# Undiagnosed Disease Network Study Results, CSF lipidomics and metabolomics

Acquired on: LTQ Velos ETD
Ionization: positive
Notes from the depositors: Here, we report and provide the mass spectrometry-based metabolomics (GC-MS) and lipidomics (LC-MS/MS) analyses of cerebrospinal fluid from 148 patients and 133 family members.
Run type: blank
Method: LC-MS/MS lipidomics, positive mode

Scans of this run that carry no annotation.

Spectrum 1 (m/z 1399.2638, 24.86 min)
1) mz: 1100.9102, int: 490
2) mz: 1174.9937, int: 681
3) mz: 1188.3940, int: 657
4) mz: 1189.0699, int: 1898
5) mz: 1262.9840, int: 1129
6) mz: 1276.9453, int: 10000
7) mz: 1292.4249, int: 863
8) mz: 1293.1587, int: 2175
9) mz: 1350.5236, int: 527
10) mz: 1351.1714, int: 1163
11) mz: 1365.1693, int: 1202

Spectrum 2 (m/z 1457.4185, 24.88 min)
1) mz: 326.9369, int: 831
2) mz: 355.1683, int: 1835
3) mz: 356.1579, int: 1146
4) mz: 429.1542, int: 2128
5) mz: 430.1589, int: 1641
6) mz: 431.2394, int: 1298
7) mz: 503.2256, int: 1434
8) mz: 504.0627, int: 852
9) mz: 505.1932, int: 878
10) mz: 1073.2345, int: 790
11) mz: 1247.1604, int: 2849
12) mz: 1261.1666, int: 855
13) mz: 1335.1740, int: 10000
14) mz: 1351.1188, int: 5039
15) mz: 1370.3099, int: 1167
16) mz: 1371.1818, int: 1228
17) mz: 1389.4827, int: 700
18) mz: 1400.8413, int: 828
19) mz: 1408.2216, int: 1504
20) mz: 1409.3091, int: 9683
21) mz: 1423.2836, int: 3250
22) mz: 1440.3735, int: 689

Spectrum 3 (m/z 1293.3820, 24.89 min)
1) mz: 281.0471, int: 3174
2) mz: 341.0118, int: 7773
3) mz: 343.0474, int: 2444
4) mz: 355.1398, int: 10000
5) mz: 356.1555, int: 5054
6) mz: 357.1331, int: 2590
7) mz: 371.1694, int: 8286
8) mz: 372.1687, int: 5054
9) mz: 373.1873, int: 2957
10) mz: 429.1649, int: 6016
11) mz: 430.1323, int: 3589
12) mz: 431.1386, int: 3423
13) mz: 445.2601, int: 5576
14) mz: 446.2579, int: 5161
15) mz: 447.0656, int: 4878
16) mz: 504.1892, int: 1948
17) mz: 519.2820, int: 2258
18) mz: 520.2214, int: 2087
19) mz: 521.0972, int: 2083
20) mz: 1072.0863, int: 2467
21) mz: 1206.1024, int: 2778
22) mz: 1278.0354, int: 2888

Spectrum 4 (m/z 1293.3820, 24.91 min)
1) mz: 281.2573, int: 3799
2) mz: 324.9550, int: 3042
3) mz: 326.0930, int: 1120
4) mz: 326.9824, int: 1437
5) mz: 341.0334, int: 4980
6) mz: 355.0588, int: 10000
7) mz: 356.0749, int: 3271
8) mz: 371.0415, int: 6753
9) mz: 372.1739, int: 2048
10) mz: 429.1008, int: 6338
11) mz: 430.0788, int: 2969
12) mz: 445.1171, int: 9971
13) mz: 446.1696, int: 2812
14) mz: 503.0688, int: 2489
15) mz: 519.1869, int: 1331
16) mz: 963.9037, int: 1349
17) mz: 1042.0015, int: 1589
18) mz: 1131.1179, int: 1058
19) mz: 1203.1010, int: 1353
20) mz: 1204.9773, int: 1340
21) mz: 1275.0165, int: 1161
22) mz: 1277.1992, int: 1321

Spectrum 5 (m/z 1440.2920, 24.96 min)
1) mz: 400.9430, int: 1301
2) mz: 563.5291, int: 1537
3) mz: 1010.8755, int: 1301
4) mz: 1147.0518, int: 1347
5) mz: 1219.0615, int: 2564
6) mz: 1248.9991, int: 1298
7) mz: 1265.5903, int: 1361
8) mz: 1280.3879, int: 2026
9) mz: 1323.4409, int: 2050
10) mz: 1325.0737, int: 1665
11) mz: 1336.8956, int: 2555
12) mz: 1337.6307, int: 2457
13) mz: 1353.1125, int: 8044
14) mz: 1356.2976, int: 1960
15) mz: 1378.0300, int: 1289
16) mz: 1382.7327, int: 1430
17) mz: 1383.6866, int: 1615
18) mz: 1384.2905, int: 1467
19) mz: 1386.9357, int: 1300
20) mz: 1405.5865, int: 2987
21) mz: 1422.7841, int: 4311
22) mz: 1423.8362, int: 10000

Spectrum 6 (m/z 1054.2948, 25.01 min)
1) mz: 147.0654, int: 2251
2) mz: 149.0446, int: 4966
3) mz: 207.0318, int: 3042
4) mz: 221.0840, int: 9785
5) mz: 225.0430, int: 2988
6) mz: 239.0948, int: 1594
7) mz: 249.7237, int: 480
8) mz: 266.9986, int: 2058
9) mz: 281.0507, int: 10000
10) mz: 285.0092, int: 2402
11) mz: 299.0614, int: 4260
12) mz: 326.9646, int: 759
13) mz: 341.0175, int: 7202
14) mz: 344.9727, int: 1152
15) mz: 355.0696, int: 9658
16) mz: 359.0288, int: 3062
17) mz: 400.9831, int: 2081
18) mz: 415.0375, int: 3179
19) mz: 429.0891, int: 822
20) mz: 502.7764, int: 560
21) mz: 669.5482, int: 494
22) mz: 905.7341, int: 468

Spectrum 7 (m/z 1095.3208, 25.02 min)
1) mz: 747.6753, int: 10000
2) mz: 1038.1322, int: 2772
3) mz: 1060.5585, int: 5236
4) mz: 1063.6298, int: 4968
5) mz: 1070.6321, int: 1944
6) mz: 1075.9121, int: 9725
7) mz: 1078.7089, int: 2129

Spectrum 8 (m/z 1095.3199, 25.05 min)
1) mz: 1038.7690, int: 4413
2) mz: 1042.7338, int: 6687
3) mz: 1070.5540, int: 1837
4) mz: 1071.7760, int: 1177
5) mz: 1074.5615, int: 5249
6) mz: 1075.8324, int: 2768
7) mz: 1077.8273, int: 10000
8) mz: 1078.5845, int: 5676

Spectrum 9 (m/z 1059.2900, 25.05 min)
1) mz: 267.0089, int: 409
2) mz: 281.0558, int: 694
3) mz: 282.0209, int: 663
4) mz: 283.0035, int: 695
5) mz: 284.1153, int: 345
6) mz: 343.0319, int: 373
7) mz: 355.0612, int: 1356
8) mz: 356.0708, int: 1498
9) mz: 357.0366, int: 1971
10) mz: 358.1031, int: 1249
11) mz: 359.0431, int: 462
12) mz: 429.0121, int: 371
13) mz: 430.1173, int: 577
14) mz: 431.0811, int: 1115
15) mz: 432.0855, int: 881
16) mz: 433.0983, int: 403
17) mz: 504.0996, int: 544
18) mz: 505.0833, int: 774
19) mz: 506.0984, int: 1021
20) mz: 507.1048, int: 457
21) mz: 1042.2194, int: 817
22) mz: 1059.2941, int: 10000

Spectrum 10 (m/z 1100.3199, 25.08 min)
1) mz: 442.2722, int: 2003
2) mz: 562.4055, int: 1777
3) mz: 744.1189, int: 6001
4) mz: 766.5867, int: 8830
5) mz: 802.9607, int: 2372
6) mz: 936.8845, int: 7534
7) mz: 937.8022, int: 2118
8) mz: 944.7623, int: 1645
9) mz: 968.8612, int: 1786
10) mz: 982.3400, int: 1927
11) mz: 1012.1344, int: 5261
12) mz: 1032.5494, int: 1394
13) mz: 1053.6766, int: 2837
14) mz: 1060.5896, int: 4218
15) mz: 1064.9414, int: 4839
16) mz: 1070.2980, int: 4547
17) mz: 1074.9210, int: 9679
18) mz: 1075.7577, int: 10000
19) mz: 1076.8734, int: 1839
20) mz: 1078.9331, int: 6449
21) mz: 1082.1708, int: 1700
22) mz: 1082.9130, int: 1244

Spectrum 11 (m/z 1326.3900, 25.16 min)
1) mz: 108.1065, int: 441
2) mz: 207.0690, int: 721
3) mz: 223.0641, int: 876
4) mz: 237.0793, int: 10000
5) mz: 238.0793, int: 3374
6) mz: 239.0750, int: 2334
7) mz: 284.1825, int: 401
8) mz: 402.3208, int: 515
9) mz: 423.6831, int: 412
10) mz: 517.9136, int: 428
11) mz: 570.3428, int: 419
12) mz: 697.0626, int: 453
13) mz: 1135.9612, int: 443
14) mz: 1222.2311, int: 451
15) mz: 1239.1821, int: 438
16) mz: 1317.5220, int: 429

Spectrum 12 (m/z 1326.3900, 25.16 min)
1) mz: 1276.4927, int: 2673
2) mz: 1277.3466, int: 10000

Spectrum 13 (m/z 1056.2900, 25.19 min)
1) mz: 220.9951, int: 793
2) mz: 265.0535, int: 712
3) mz: 267.0135, int: 1782
4) mz: 281.0535, int: 3833
5) mz: 282.1850, int: 958
6) mz: 283.1930, int: 1182
7) mz: 325.0483, int: 510
8) mz: 341.0610, int: 731
9) mz: 342.0847, int: 517
10) mz: 343.0572, int: 671
11) mz: 355.1124, int: 10000
12) mz: 356.0732, int: 3323
13) mz: 357.1091, int: 5264
14) mz: 369.2690, int: 535
15) mz: 429.1246, int: 4695
16) mz: 430.1472, int: 2495
17) mz: 431.0813, int: 2876
18) mz: 503.1215, int: 2563
19) mz: 504.1823, int: 2316
20) mz: 505.1431, int: 2722
21) mz: 1038.4111, int: 554
22) mz: 1039.4038, int: 1085

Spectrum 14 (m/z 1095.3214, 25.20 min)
1) mz: 445.1705, int: 2018
2) mz: 936.8334, int: 3228
3) mz: 965.0270, int: 2507
4) mz: 1035.9873, int: 5674
5) mz: 1036.8442, int: 6152
6) mz: 1038.4900, int: 1497
7) mz: 1050.6824, int: 2725
8) mz: 1055.6406, int: 1985
9) mz: 1072.7206, int: 1761
10) mz: 1074.7103, int: 1403
11) mz: 1075.9382, int: 10000
12) mz: 1076.8826, int: 3213
13) mz: 1077.8561, int: 8257
14) mz: 1078.6420, int: 6523
15) mz: 1079.7164, int: 4949
16) mz: 1083.6105, int: 3821

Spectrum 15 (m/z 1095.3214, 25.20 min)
1) mz: 817.7185, int: 710
2) mz: 880.6129, int: 663
3) mz: 888.6742, int: 763
4) mz: 1000.6531, int: 559
5) mz: 1037.2146, int: 1168
6) mz: 1043.7792, int: 1006
7) mz: 1048.1112, int: 974
8) mz: 1050.7028, int: 509
9) mz: 1052.1870, int: 1396
10) mz: 1061.9070, int: 1979
11) mz: 1067.4150, int: 760
12) mz: 1072.7758, int: 1842
13) mz: 1074.8608, int: 10000
14) mz: 1075.7606, int: 3951
15) mz: 1077.5079, int: 7582
16) mz: 1078.2051, int: 1911
17) mz: 1080.6167, int: 1226
18) mz: 1086.5452, int: 673
19) mz: 1090.8091, int: 1177

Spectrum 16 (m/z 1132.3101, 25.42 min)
1) mz: 267.0709, int: 1843
2) mz: 268.9688, int: 1179
3) mz: 281.0118, int: 3328
4) mz: 282.0823, int: 1779
5) mz: 282.9858, int: 2014
6) mz: 341.0314, int: 3706
7) mz: 342.0041, int: 2255
8) mz: 343.0911, int: 2424
9) mz: 355.0765, int: 7505
10) mz: 356.0786, int: 5454
11) mz: 357.0518, int: 6606
12) mz: 358.0814, int: 2578
13) mz: 359.0536, int: 1671
14) mz: 429.0881, int: 6323
15) mz: 430.1616, int: 6763
16) mz: 431.0678, int: 10000
17) mz: 432.0760, int: 3518
18) mz: 433.0833, int: 2094
19) mz: 504.1628, int: 1675
20) mz: 505.0767, int: 2169
21) mz: 1114.3912, int: 1740
22) mz: 1115.3441, int: 4009

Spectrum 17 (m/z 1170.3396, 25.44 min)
1) mz: 1028.2096, int: 4983
2) mz: 1142.6290, int: 10000
3) mz: 1152.8601, int: 3618

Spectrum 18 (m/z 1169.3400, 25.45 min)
1) mz: 527.3929, int: 6291
2) mz: 793.4501, int: 5271
3) mz: 1111.4630, int: 4578
4) mz: 1114.3771, int: 6000
5) mz: 1116.7969, int: 5232
6) mz: 1120.6284, int: 10000
7) mz: 1123.4528, int: 3611
8) mz: 1129.4681, int: 3745
9) mz: 1133.7091, int: 4020
10) mz: 1134.9939, int: 7889
11) mz: 1151.8442, int: 7876

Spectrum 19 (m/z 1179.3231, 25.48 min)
1) mz: 586.0038, int: 3907
2) mz: 845.6989, int: 2985
3) mz: 946.0054, int: 1068
4) mz: 1044.6050, int: 1664
5) mz: 1048.6121, int: 4434
6) mz: 1061.7886, int: 3074
7) mz: 1065.0850, int: 1436
8) mz: 1102.8566, int: 1175
9) mz: 1119.7373, int: 1128
10) mz: 1122.7782, int: 2446
11) mz: 1127.5416, int: 3476
12) mz: 1130.4321, int: 3952
13) mz: 1133.1156, int: 2205
14) mz: 1134.0455, int: 6753
15) mz: 1135.0090, int: 1870
16) mz: 1136.1426, int: 2556
17) mz: 1142.7336, int: 4822
18) mz: 1144.5457, int: 9006
19) mz: 1148.5984, int: 1622
20) mz: 1150.4003, int: 1881
21) mz: 1151.0083, int: 1314
22) mz: 1162.7487, int: 10000

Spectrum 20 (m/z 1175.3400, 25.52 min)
1) mz: 251.0274, int: 2581
2) mz: 325.2679, int: 2001
3) mz: 355.0775, int: 2422
4) mz: 429.0321, int: 2964
5) mz: 430.1248, int: 2991
6) mz: 770.4470, int: 5621
7) mz: 827.1527, int: 2559
8) mz: 1000.0361, int: 3939
9) mz: 1060.2125, int: 1719
10) mz: 1089.4983, int: 2522
11) mz: 1115.9432, int: 3267
12) mz: 1126.4758, int: 1808
13) mz: 1131.3132, int: 2182
14) mz: 1133.3141, int: 8382
15) mz: 1135.8142, int: 1679
16) mz: 1136.9673, int: 4367
17) mz: 1139.9690, int: 8778
18) mz: 1147.0027, int: 8240
19) mz: 1157.2565, int: 10000
20) mz: 1157.8578, int: 9379
21) mz: 1159.4198, int: 4885
22) mz: 1167.7059, int: 4030

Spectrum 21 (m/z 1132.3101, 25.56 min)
1) mz: 266.9900, int: 1704
2) mz: 268.9734, int: 2131
3) mz: 281.0302, int: 2935
4) mz: 282.0321, int: 2749
5) mz: 282.9961, int: 1844
6) mz: 341.0756, int: 1636
7) mz: 342.1227, int: 2598
8) mz: 343.0392, int: 1664
9) mz: 355.0299, int: 6758
10) mz: 355.9929, int: 6733
11) mz: 357.0101, int: 5601
12) mz: 358.0081, int: 2715
13) mz: 429.1134, int: 7471
14) mz: 430.1006, int: 6079
15) mz: 431.0972, int: 10000
16) mz: 432.1591, int: 3530
17) mz: 504.1523, int: 2274
18) mz: 505.1232, int: 3726
19) mz: 506.3309, int: 1876
20) mz: 579.0402, int: 1346
21) mz: 1114.3650, int: 2595
22) mz: 1115.2563, int: 5679

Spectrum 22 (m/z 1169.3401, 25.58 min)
1) mz: 443.3850, int: 964
2) mz: 821.2509, int: 1420
3) mz: 856.1831, int: 785
4) mz: 1035.5985, int: 1058
5) mz: 1036.7683, int: 1282
6) mz: 1108.5260, int: 867
7) mz: 1109.5227, int: 841
8) mz: 1115.1982, int: 859
9) mz: 1122.6886, int: 1019
10) mz: 1124.1836, int: 1156
11) mz: 1126.8817, int: 1156
12) mz: 1129.7786, int: 1040
13) mz: 1131.4779, int: 1637
14) mz: 1132.5394, int: 1116
15) mz: 1133.9921, int: 3125
16) mz: 1140.8000, int: 980
17) mz: 1142.2104, int: 905
18) mz: 1148.8563, int: 2052
19) mz: 1150.9617, int: 3500
20) mz: 1151.8364, int: 10000
21) mz: 1152.6510, int: 972
22) mz: 1155.5996, int: 1261

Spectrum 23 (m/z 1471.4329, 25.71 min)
1) mz: 207.0688, int: 725
2) mz: 223.0635, int: 1103
3) mz: 237.0791, int: 10000
4) mz: 238.0800, int: 1470
5) mz: 239.0772, int: 614

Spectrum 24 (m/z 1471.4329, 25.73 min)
1) mz: 163.0601, int: 583
2) mz: 207.0679, int: 956
3) mz: 223.0638, int: 1077
4) mz: 237.0791, int: 10000
5) mz: 238.0796, int: 1483
6) mz: 311.0984, int: 596

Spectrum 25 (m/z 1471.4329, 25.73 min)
1) mz: 1199.1466, int: 438
2) mz: 1200.1965, int: 1039
3) mz: 1420.0797, int: 436
4) mz: 1421.2935, int: 3247
5) mz: 1422.2122, int: 10000

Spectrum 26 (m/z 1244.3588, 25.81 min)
1) mz: 1111.5887, int: 10000
2) mz: 1126.4736, int: 1615
3) mz: 1190.4375, int: 6704
4) mz: 1195.9250, int: 3180
5) mz: 1199.8179, int: 4207
6) mz: 1225.1736, int: 3384
7) mz: 1225.9338, int: 3236

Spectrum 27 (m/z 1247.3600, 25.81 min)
1) mz: 267.0032, int: 2428
2) mz: 1141.3003, int: 1986
3) mz: 1159.1798, int: 2293
4) mz: 1186.7789, int: 4694
5) mz: 1189.8813, int: 1778
6) mz: 1206.7054, int: 10000
7) mz: 1208.9633, int: 5433
8) mz: 1210.4575, int: 4386
9) mz: 1214.9938, int: 5204
10) mz: 1217.8767, int: 4373
11) mz: 1218.6466, int: 6537
12) mz: 1233.4608, int: 2155

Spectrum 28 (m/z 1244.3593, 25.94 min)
1) mz: 805.3321, int: 810
2) mz: 1046.8644, int: 1893
3) mz: 1097.7050, int: 579
4) mz: 1160.5964, int: 784
5) mz: 1164.1095, int: 504
6) mz: 1185.0273, int: 1503
7) mz: 1187.6017, int: 446
8) mz: 1188.8702, int: 419
9) mz: 1191.8909, int: 727
10) mz: 1207.6151, int: 1250
11) mz: 1209.4395, int: 1461
12) mz: 1211.3092, int: 647
13) mz: 1213.7863, int: 875
14) mz: 1215.0352, int: 1587
15) mz: 1216.5504, int: 423
16) mz: 1224.5630, int: 1104
17) mz: 1225.9606, int: 764
18) mz: 1226.9886, int: 10000
19) mz: 1228.0409, int: 2343
20) mz: 1230.4517, int: 726

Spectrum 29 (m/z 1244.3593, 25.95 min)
1) mz: 882.9918, int: 706
2) mz: 896.8793, int: 455
3) mz: 944.0180, int: 483
4) mz: 1115.8621, int: 479
5) mz: 1159.4746, int: 561
6) mz: 1185.3281, int: 1452
7) mz: 1187.1692, int: 506
8) mz: 1198.4716, int: 489
9) mz: 1207.6317, int: 938
10) mz: 1208.9392, int: 1781
11) mz: 1214.1562, int: 556
12) mz: 1216.7352, int: 551
13) mz: 1218.0258, int: 460
14) mz: 1220.7625, int: 699
15) mz: 1226.0132, int: 10000
16) mz: 1227.0320, int: 5837
17) mz: 1235.8269, int: 511

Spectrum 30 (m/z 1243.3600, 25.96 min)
1) mz: 1111.0094, int: 914
2) mz: 1112.0846, int: 867
3) mz: 1207.1034, int: 478
4) mz: 1212.7831, int: 1073
5) mz: 1213.9218, int: 434
6) mz: 1225.0208, int: 10000
7) mz: 1226.0499, int: 9394
